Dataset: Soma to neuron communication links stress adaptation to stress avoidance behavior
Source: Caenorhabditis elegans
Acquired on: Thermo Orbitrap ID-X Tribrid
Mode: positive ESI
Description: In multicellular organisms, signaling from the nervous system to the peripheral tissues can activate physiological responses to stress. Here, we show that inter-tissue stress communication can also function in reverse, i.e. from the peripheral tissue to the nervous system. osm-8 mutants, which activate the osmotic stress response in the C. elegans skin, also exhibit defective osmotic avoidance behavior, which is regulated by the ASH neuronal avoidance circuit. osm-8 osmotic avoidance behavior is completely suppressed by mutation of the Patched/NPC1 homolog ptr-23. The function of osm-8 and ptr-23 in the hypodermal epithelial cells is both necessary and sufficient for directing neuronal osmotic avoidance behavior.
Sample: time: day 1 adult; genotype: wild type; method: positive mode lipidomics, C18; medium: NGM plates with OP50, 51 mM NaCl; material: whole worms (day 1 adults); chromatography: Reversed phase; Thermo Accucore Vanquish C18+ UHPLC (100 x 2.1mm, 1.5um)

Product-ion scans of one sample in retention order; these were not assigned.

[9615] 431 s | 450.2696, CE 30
60.080 56
88.112 100
123.116 74
129.133 52
177.163 48
342.359 50
404.676 58

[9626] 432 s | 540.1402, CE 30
89.060 100
123.117 58
133.086 79
143.095 47
285.183 39

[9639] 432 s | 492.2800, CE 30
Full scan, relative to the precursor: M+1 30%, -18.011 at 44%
65.176 95
77.662 95
78.783 82
280.256 100
285.363 94
453.962 87

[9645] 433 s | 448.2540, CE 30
88.112 100
106.045 31
164.820 31
374.324 32

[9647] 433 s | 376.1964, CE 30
56.434 72
63.918 71
66.209 73
76.463 79
87.468 74
88.112 100
113.059 83
241.719 69
304.413 78
329.480 86

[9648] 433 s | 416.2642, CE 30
119.086 81
126.068 86
242.287 79
280.142 70
282.712 100
322.387 79

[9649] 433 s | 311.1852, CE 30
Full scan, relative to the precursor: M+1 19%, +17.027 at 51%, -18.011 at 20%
55.733 94
59.565 93
79.725 91
98.594 95
101.265 86
111.116 100
133.811 86
147.245 83
174.900 91
248.882 98
252.457 98

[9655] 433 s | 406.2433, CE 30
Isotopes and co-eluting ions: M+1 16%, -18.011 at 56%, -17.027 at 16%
59.722 100
66.671 68
116.399 92
137.285 78
196.650 80
242.682 77

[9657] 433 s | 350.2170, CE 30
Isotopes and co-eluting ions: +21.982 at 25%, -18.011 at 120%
96.305 93
124.237 94
127.987 100
251.735 89

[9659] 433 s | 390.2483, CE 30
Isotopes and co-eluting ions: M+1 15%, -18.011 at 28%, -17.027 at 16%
88.112 15
93.986 13
107.607 14
122.453 14
149.023 100

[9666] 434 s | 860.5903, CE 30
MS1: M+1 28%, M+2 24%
96.916 11
141.185 9
171.214 9
184.073 100
803.777 10

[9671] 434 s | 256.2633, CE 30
55.124 17
66.298 17
68.454 17
115.223 17
178.932 18
256.264 100

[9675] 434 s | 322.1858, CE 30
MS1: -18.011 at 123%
56.870 82
70.394 83
78.589 77
91.298 100
96.170 98
171.583 85
231.896 85
246.669 84

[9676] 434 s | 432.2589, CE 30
57.066 44
88.112 100
97.057 49
97.064 50
165.096 52
289.777 47

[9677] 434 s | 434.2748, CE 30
61.945 64
86.097 63
88.112 75
194.233 64
341.177 100

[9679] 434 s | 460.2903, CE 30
59.013 50
85.069 37
88.112 76
147.994 38
154.082 49
157.913 41
159.065 100
383.316 64

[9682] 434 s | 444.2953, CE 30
74.331 83
76.115 100
103.906 90
134.990 85

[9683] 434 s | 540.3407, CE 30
89.059 100
133.085 79
168.141 30
263.661 38

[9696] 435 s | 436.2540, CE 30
61.877 54
68.870 63
80.990 55
130.366 52
149.024 100
247.667 50

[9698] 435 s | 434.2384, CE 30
50.442 51
66.412 45
76.242 45
97.243 44
108.986 50
123.683 46
217.531 52
341.181 58
343.194 100

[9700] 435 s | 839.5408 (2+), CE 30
156.816 2
184.052 4
184.073 100
185.077 4
398.971 2
524.315 7
526.332 10
645.491 3
667.468 19
668.472 8
709.229 2
791.461 6
850.536 8
851.541 6

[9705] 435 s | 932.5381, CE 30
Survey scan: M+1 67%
146.982 42
184.074 30
242.859 10
246.754 11
327.193 11
394.481 13
667.471 100
668.472 22
791.466 36
850.539 25

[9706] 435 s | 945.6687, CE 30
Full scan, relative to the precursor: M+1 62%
124.999 2
184.073 100
300.014 8
301.015 7
524.316 5
526.334 7
527.339 3
794.762 3
828.549 5

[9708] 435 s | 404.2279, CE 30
74.753 94
125.367 100
145.050 74
367.594 96

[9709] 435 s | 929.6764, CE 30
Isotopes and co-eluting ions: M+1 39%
184.073 100
427.124 29
475.280 31
870.986 33

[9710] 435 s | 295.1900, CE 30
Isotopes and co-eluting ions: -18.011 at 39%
57.945 91
85.096 78
135.114 84
149.023 100

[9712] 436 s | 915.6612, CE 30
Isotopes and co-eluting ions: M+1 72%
156.479 56
161.034 48
184.074 100
381.334 54

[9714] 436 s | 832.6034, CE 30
125.000 3
184.073 100
185.077 33
186.078 31
187.080 5

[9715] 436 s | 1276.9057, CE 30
146.983 52
184.073 100
206.906 51
357.810 47
520.356 52
667.476 96

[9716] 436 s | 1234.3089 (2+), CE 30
184.074 100
587.734 27
850.531 31
852.549 27
1023.582 28
